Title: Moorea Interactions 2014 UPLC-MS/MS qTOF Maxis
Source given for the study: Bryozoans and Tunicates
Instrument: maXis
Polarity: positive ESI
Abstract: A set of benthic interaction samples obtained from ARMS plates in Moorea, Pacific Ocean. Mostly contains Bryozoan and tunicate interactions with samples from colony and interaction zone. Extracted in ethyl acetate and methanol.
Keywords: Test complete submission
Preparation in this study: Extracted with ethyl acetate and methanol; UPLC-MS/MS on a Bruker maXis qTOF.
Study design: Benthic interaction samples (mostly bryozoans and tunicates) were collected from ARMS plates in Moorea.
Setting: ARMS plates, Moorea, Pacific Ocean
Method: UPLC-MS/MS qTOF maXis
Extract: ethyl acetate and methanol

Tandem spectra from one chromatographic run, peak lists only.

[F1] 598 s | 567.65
158.71 = 429
226.59 = 1000
227.59 = 83
228.59 = 87
238.71 = 97
239.89 = 70
282.81 = 130
282.84 = 126
283.84 = 465
284.84 = 129
310.79 = 310
311.83 = 314
564.47 = 180
567.65 = 997

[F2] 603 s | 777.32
163.75 = 371
164.90 = 294
183.78 = 599
226.59 = 807
384.66 = 873
385.65 = 335
386.67 = 1000
391.67 = 396
506.32 = 320
734.34 = 381
773.27 = 437
774.29 = 365
774.38 = 614
777.33 = 416

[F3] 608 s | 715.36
129.96 = 607
158.71 = 523
184.79 = 514
200.65 = 467
295.74 = 486
559.61 = 607
603.50 = 523
638.48 = 505
646.41 = 869
647.44 = 570
670.49 = 495
712.40 = 1000
713.37 = 589
715.37 = 701

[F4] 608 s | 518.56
123.90 = 321
140.74 = 429
226.59 = 346
306.63 = 353
348.17 = 327
406.59 = 385
514.62 = 500
515.50 = 321
516.43 = 910
516.50 = 333
516.53 = 667
518.46 = 340
518.49 = 513
518.56 = 1000

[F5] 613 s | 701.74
106.92 = 90
210.86 = 86
226.59 = 1000
294.46 = 121
306.63 = 101
324.52 = 88
324.74 = 123
325.74 = 96
350.66 = 100
362.35 = 153
430.22 = 96
529.68 = 111
547.65 = 223
698.42 = 103

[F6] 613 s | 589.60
110.83 = 231
157.48 = 250
173.84 = 231
252.47 = 375
255.85 = 236
272.79 = 236
283.84 = 458
474.64 = 329
585.56 = 227
586.51 = 352
586.55 = 731
587.52 = 421
587.56 = 343
589.60 = 1000

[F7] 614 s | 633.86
57.08 = 81
128.32 = 88
136.89 = 84
149.89 = 97
158.71 = 160
226.59 = 1000
362.35 = 139
371.63 = 82
417.72 = 82
629.53 = 90
630.51 = 102
630.55 = 84
633.54 = 123
633.63 = 90

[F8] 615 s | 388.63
119.81 = 140
138.85 = 182
150.91 = 148
154.78 = 148
160.71 = 174
178.70 = 148
182.61 = 151
272.72 = 140
330.72 = 163
358.63 = 201
386.61 = 144
386.63 = 216
388.55 = 155
388.63 = 1000

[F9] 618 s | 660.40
226.59 = 76
268.67 = 83
361.65 = 72
452.51 = 72
499.66 = 72
501.68 = 95
517.66 = 179
548.46 = 125
549.47 = 84
606.40 = 88
625.46 = 95
656.57 = 75
658.46 = 157
660.41 = 1000

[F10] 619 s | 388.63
137.81 = 296
148.79 = 313
175.83 = 255
240.00 = 260
300.68 = 237
318.72 = 284
330.62 = 266
330.73 = 331
331.67 = 278
340.64 = 438
371.63 = 249
372.63 = 574
388.57 = 260
388.62 = 1000

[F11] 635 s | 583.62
107.80 = 163
124.59 = 191
136.84 = 176
158.71 = 279
175.68 = 154
226.59 = 254
282.81 = 655
283.81 = 235
296.80 = 172
310.79 = 1000
311.80 = 501
583.43 = 235
583.57 = 166
583.63 = 404

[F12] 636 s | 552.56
55.54 = 138
75.69 = 133
108.89 = 255
122.84 = 135
180.76 = 1000
181.76 = 364
198.74 = 133
264.72 = 138
270.70 = 143
488.65 = 178
549.52 = 191
549.59 = 199
549.75 = 337
550.75 = 135

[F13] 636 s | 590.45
46.80 = 383
118.90 = 383
121.93 = 315
280.66 = 327
282.81 = 352
337.80 = 1000
500.67 = 500
520.54 = 315
528.60 = 389
531.53 = 321
558.41 = 321
586.49 = 426
586.55 = 574
588.50 = 734

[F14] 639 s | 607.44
145.56 = 220
150.91 = 204
190.83 = 192
199.68 = 188
282.80 = 369
312.76 = 177
450.58 = 188
544.63 = 177
604.41 = 286
604.47 = 177
604.57 = 180
605.53 = 177
607.28 = 184
607.45 = 1000

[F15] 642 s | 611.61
110.85 = 234
194.82 = 206
254.83 = 211
282.81 = 1000
283.82 = 234
310.79 = 349
479.56 = 206
564.46 = 206
608.39 = 211
609.36 = 229
611.34 = 206
611.43 = 257
611.61 = 945
611.91 = 216

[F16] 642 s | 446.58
122.85 = 311
134.80 = 362
162.86 = 235
178.70 = 490
181.84 = 230
219.53 = 296
276.67 = 235
348.64 = 286
351.72 = 235
402.68 = 245
444.66 = 566
446.49 = 321
446.58 = 1000
446.63 = 337

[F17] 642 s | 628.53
226.59 = 263
276.70 = 174
282.81 = 459
287.63 = 168
310.79 = 535
311.80 = 206
312.80 = 193
348.69 = 165
385.76 = 165
625.59 = 260
625.90 = 199
626.53 = 427
628.50 = 247
628.54 = 1000

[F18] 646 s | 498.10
90.83 = 117
108.86 = 153
130.82 = 150
135.11 = 227
158.71 = 1000
226.59 = 568
230.56 = 117
278.70 = 128
300.39 = 126
340.60 = 120
404.67 = 194
430.66 = 126
496.53 = 139
496.59 = 139

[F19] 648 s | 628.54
216.58 = 565
226.59 = 634
282.81 = 611
310.80 = 672
311.80 = 405
434.76 = 405
490.50 = 427
560.46 = 580
624.64 = 527
626.53 = 1000
626.60 = 427
628.37 = 534
628.45 = 473
628.54 = 580

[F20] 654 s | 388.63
110.87 = 213
121.89 = 218
204.76 = 223
276.73 = 176
293.35 = 181
319.64 = 239
322.79 = 223
329.68 = 181
330.62 = 229
343.77 = 191
370.70 = 186
385.62 = 202
388.63 = 1000
388.68 = 197

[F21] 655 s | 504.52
64.39 = 280
177.77 = 254
216.80 = 290
240.73 = 285
362.68 = 295
367.57 = 264
370.57 = 306
444.51 = 270
500.66 = 798
501.49 = 270
501.67 = 425
502.50 = 326
502.59 = 1000
504.52 = 549

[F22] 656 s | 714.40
45.36 = 213
145.76 = 206
207.52 = 206
226.59 = 386
296.66 = 354
328.72 = 368
338.74 = 412
366.31 = 206
381.69 = 202
445.58 = 199
555.62 = 325
646.53 = 1000
647.52 = 664
710.46 = 249

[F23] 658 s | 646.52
157.54 = 159
177.82 = 190
248.75 = 156
386.24 = 152
397.07 = 162
466.12 = 152
468.11 = 156
487.70 = 156
627.78 = 200
642.51 = 213
643.50 = 206
644.45 = 216
644.54 = 184
646.52 = 1000

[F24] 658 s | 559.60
100.91 = 114
158.71 = 192
216.57 = 167
226.59 = 150
255.83 = 101
344.65 = 105
388.61 = 105
428.55 = 116
448.56 = 101
489.53 = 118
556.61 = 194
557.57 = 169
559.40 = 110
559.60 = 1000

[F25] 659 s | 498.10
77.39 = 116
90.83 = 177
91.21 = 108
132.54 = 172
156.47 = 137
158.71 = 1000
159.71 = 145
162.68 = 113
226.59 = 489
308.62 = 156
318.64 = 124
394.55 = 118
430.55 = 148
494.82 = 137

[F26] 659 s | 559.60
122.85 = 78
150.69 = 78
216.58 = 80
359.63 = 81
418.64 = 73
476.52 = 85
488.65 = 85
498.64 = 83
524.44 = 101
533.12 = 75
556.59 = 81
557.59 = 109
557.62 = 113
559.60 = 1000

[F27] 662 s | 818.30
137.37 = 341
180.80 = 357
183.78 = 388
226.59 = 675
235.73 = 434
362.34 = 419
376.59 = 434
471.57 = 357
476.33 = 349
520.50 = 403
815.22 = 512
816.29 = 496
818.29 = 1000
818.34 = 465

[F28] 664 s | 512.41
79.08 = 190
135.84 = 175
172.75 = 182
226.59 = 439
227.88 = 182
302.75 = 190
356.58 = 175
445.61 = 186
478.01 = 178
481.54 = 175
510.57 = 182
510.62 = 271
512.41 = 1000
512.59 = 431

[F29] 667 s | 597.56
136.50 = 124
158.71 = 116
177.52 = 151
194.79 = 143
226.59 = 312
282.81 = 122
311.83 = 122
428.65 = 140
512.62 = 119
532.00 = 190
595.44 = 119
595.55 = 161
597.48 = 159
597.56 = 1000

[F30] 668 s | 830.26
183.78 = 417
226.59 = 550
306.60 = 408
322.78 = 417
354.33 = 433
420.21 = 433
430.22 = 867
488.10 = 592
498.09 = 533
759.30 = 692
825.64 = 433
827.23 = 425
828.31 = 433
830.27 = 1000

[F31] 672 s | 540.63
106.21 = 506
122.88 = 618
189.32 = 506
200.63 = 1000
218.86 = 605
226.59 = 568
256.86 = 556
282.81 = 630
470.61 = 531
536.46 = 704
538.49 = 519
540.57 = 877
540.63 = 741
540.92 = 667

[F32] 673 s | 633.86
98.45 = 76
158.71 = 353
179.81 = 77
198.06 = 77
218.57 = 70
222.74 = 100
226.59 = 1000
227.59 = 131
290.65 = 79
294.47 = 119
362.35 = 77
382.68 = 72
430.23 = 74
629.57 = 74

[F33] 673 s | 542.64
166.88 = 132
192.77 = 129
202.70 = 146
270.55 = 129
326.25 = 134
328.66 = 140
481.54 = 140
500.49 = 137
510.35 = 129
540.55 = 196
540.63 = 451
542.53 = 193
542.58 = 274
542.64 = 1000

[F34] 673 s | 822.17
90.69 = 99
158.71 = 476
183.77 = 295
195.82 = 87
226.59 = 1000
412.58 = 85
422.21 = 87
430.22 = 87
438.43 = 89
817.33 = 99
818.34 = 121
819.29 = 166
822.20 = 116
822.46 = 114

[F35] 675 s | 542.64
180.82 = 187
200.63 = 150
214.79 = 121
226.60 = 116
226.62 = 119
282.81 = 153
283.83 = 132
476.48 = 148
526.60 = 127
539.62 = 135
540.62 = 409
542.56 = 227
542.64 = 1000
542.70 = 148

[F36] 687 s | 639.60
58.85 = 168
87.58 = 172
158.70 = 172
282.82 = 225
302.68 = 184
310.79 = 348
348.63 = 176
355.78 = 504
359.64 = 180
393.74 = 176
574.60 = 184
636.39 = 234
639.38 = 209
639.60 = 1000

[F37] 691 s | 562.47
48.27 = 222
108.93 = 235
226.59 = 1000
235.76 = 213
294.46 = 261
362.34 = 370
490.07 = 239
500.41 = 248
558.00 = 213
559.52 = 257
560.38 = 265
560.44 = 313
560.93 = 213
562.46 = 548

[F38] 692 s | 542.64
134.79 = 350
158.72 = 394
177.82 = 358
255.85 = 628
256.72 = 321
260.71 = 394
264.76 = 336
372.63 = 328
403.68 = 489
415.68 = 336
456.70 = 321
542.50 = 438
542.57 = 503
542.63 = 1000

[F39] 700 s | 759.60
128.86 = 374
216.58 = 467
218.57 = 434
226.59 = 1000
238.33 = 327
248.54 = 347
266.54 = 347
352.33 = 420
364.71 = 340
417.72 = 374
422.20 = 747
430.21 = 374
601.88 = 367
757.40 = 520

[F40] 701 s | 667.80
141.60 = 667
142.92 = 547
190.76 = 587
226.59 = 1000
362.34 = 840
430.21 = 680
464.17 = 587
464.47 = 493
486.54 = 613
599.56 = 787
664.45 = 814
665.39 = 587
665.56 = 507
667.52 = 694

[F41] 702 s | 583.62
46.44 = 201
119.57 = 293
158.71 = 343
180.82 = 205
224.98 = 234
226.59 = 694
227.59 = 209
233.74 = 205
282.80 = 1000
310.79 = 624
311.79 = 276
327.65 = 226
535.68 = 209
583.94 = 255

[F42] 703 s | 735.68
158.71 = 467
176.83 = 543
226.59 = 1000
279.74 = 631
362.34 = 587
441.41 = 478
480.13 = 511
573.59 = 533
624.52 = 522
633.87 = 609
675.39 = 565
731.37 = 543
732.33 = 750
732.38 = 685

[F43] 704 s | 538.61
128.74 = 528
129.78 = 264
130.94 = 288
178.70 = 282
194.79 = 313
225.90 = 362
237.76 = 294
276.70 = 294
282.81 = 258
358.64 = 319
470.51 = 368
518.54 = 264
534.52 = 331
538.61 = 1000

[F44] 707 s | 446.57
81.78 = 211
122.85 = 219
158.71 = 231
177.04 = 182
178.82 = 231
240.61 = 198
242.63 = 186
262.73 = 174
300.65 = 182
344.68 = 207
364.61 = 202
380.69 = 190
444.57 = 202
446.57 = 1000

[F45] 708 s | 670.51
63.04 = 260
158.71 = 391
208.74 = 269
226.59 = 1000
362.33 = 316
430.22 = 368
665.45 = 264
667.55 = 264
668.41 = 363
668.52 = 274
668.57 = 396
670.31 = 283
670.50 = 510
670.51 = 562

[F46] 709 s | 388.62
166.86 = 208
178.70 = 142
180.70 = 162
250.72 = 223
262.74 = 259
276.68 = 147
312.69 = 152
330.88 = 173
340.65 = 162
370.06 = 264
372.59 = 152
386.56 = 167
386.60 = 274
388.62 = 1000

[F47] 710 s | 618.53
75.16 = 418
106.64 = 385
113.33 = 377
226.59 = 410
310.80 = 631
311.82 = 615
322.66 = 377
378.58 = 385
514.66 = 418
614.49 = 771
615.53 = 697
618.37 = 844
618.53 = 992
618.58 = 1000

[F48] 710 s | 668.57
57.74 = 347
107.79 = 301
118.65 = 324
141.45 = 312
158.71 = 619
226.59 = 1000
311.79 = 330
362.34 = 613
664.46 = 711
665.45 = 515
666.56 = 462
668.38 = 399
668.52 = 439
668.59 = 659

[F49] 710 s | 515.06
112.63 = 573
115.87 = 609
158.71 = 877
159.71 = 536
174.66 = 1000
178.81 = 536
340.75 = 536
376.67 = 561
389.59 = 549
468.57 = 609
486.46 = 573
490.18 = 573
512.58 = 865
513.48 = 707

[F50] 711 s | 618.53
152.80 = 257
158.70 = 294
192.77 = 278
226.59 = 396
270.16 = 326
310.79 = 374
311.82 = 385
337.80 = 364
614.46 = 283
614.58 = 444
616.48 = 348
618.41 = 262
618.53 = 1000
618.58 = 321

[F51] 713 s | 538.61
129.78 = 400
149.89 = 455
190.77 = 473
226.59 = 718
227.59 = 446
265.68 = 455
288.67 = 409
407.53 = 446
466.57 = 391
468.56 = 436
536.51 = 427
536.75 = 491
538.53 = 409
538.61 = 1000

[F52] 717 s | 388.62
91.04 = 257
131.89 = 304
182.76 = 298
216.69 = 269
253.66 = 263
259.71 = 211
261.72 = 246
280.78 = 234
322.62 = 222
357.87 = 269
372.63 = 234
386.61 = 438
388.58 = 246
388.62 = 1000

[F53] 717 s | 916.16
90.72 = 473
158.71 = 573
226.60 = 455
234.76 = 427
255.75 = 464
318.64 = 418
357.73 = 446
362.35 = 591
430.22 = 691
438.46 = 709
861.20 = 436
913.23 = 491
916.14 = 1000
916.29 = 563

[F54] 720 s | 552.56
158.70 = 317
210.71 = 396
226.59 = 345
290.72 = 309
412.60 = 396
416.38 = 324
490.50 = 374
530.58 = 324
534.48 = 324
548.46 = 511
549.74 = 712
550.47 = 396
552.46 = 712
552.56 = 1000

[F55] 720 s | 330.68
90.90 = 230
112.02 = 237
147.89 = 178
180.86 = 415
188.78 = 158
195.57 = 250
214.72 = 217
220.76 = 211
233.54 = 145
267.84 = 197
330.67 = 1000

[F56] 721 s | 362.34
90.83 = 283
158.71 = 452
165.80 = 271
192.81 = 217
214.67 = 199
216.52 = 199
219.50 = 205
226.58 = 1000
234.75 = 223
242.70 = 223
250.79 = 265
266.69 = 271
318.66 = 163
360.64 = 584

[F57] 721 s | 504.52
109.60 = 560
154.82 = 523
216.57 = 404
274.72 = 477
297.68 = 404
410.61 = 550
465.53 = 542
500.53 = 395
500.66 = 569
501.65 = 532
502.52 = 477
504.52 = 1000
504.56 = 422
504.60 = 422

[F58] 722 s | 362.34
74.09 = 453
90.83 = 787
151.02 = 291
158.71 = 1000
176.80 = 462
180.69 = 342
226.59 = 393
232.76 = 325
258.72 = 393
277.75 = 402
304.67 = 393
345.70 = 325
360.63 = 402
360.65 = 316

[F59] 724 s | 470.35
115.50 = 281
117.86 = 309
127.94 = 432
151.82 = 273
171.84 = 1000
172.85 = 353
202.78 = 360
253.65 = 266
276.70 = 345
338.57 = 374
354.62 = 374
412.68 = 367
453.51 = 288
470.36 = 302

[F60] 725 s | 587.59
139.79 = 277
158.72 = 266
226.58 = 282
230.55 = 390
263.02 = 311
282.82 = 271
283.81 = 271
292.69 = 294
310.80 = 508
318.43 = 266
334.72 = 266
458.69 = 333
585.60 = 396
587.58 = 1000
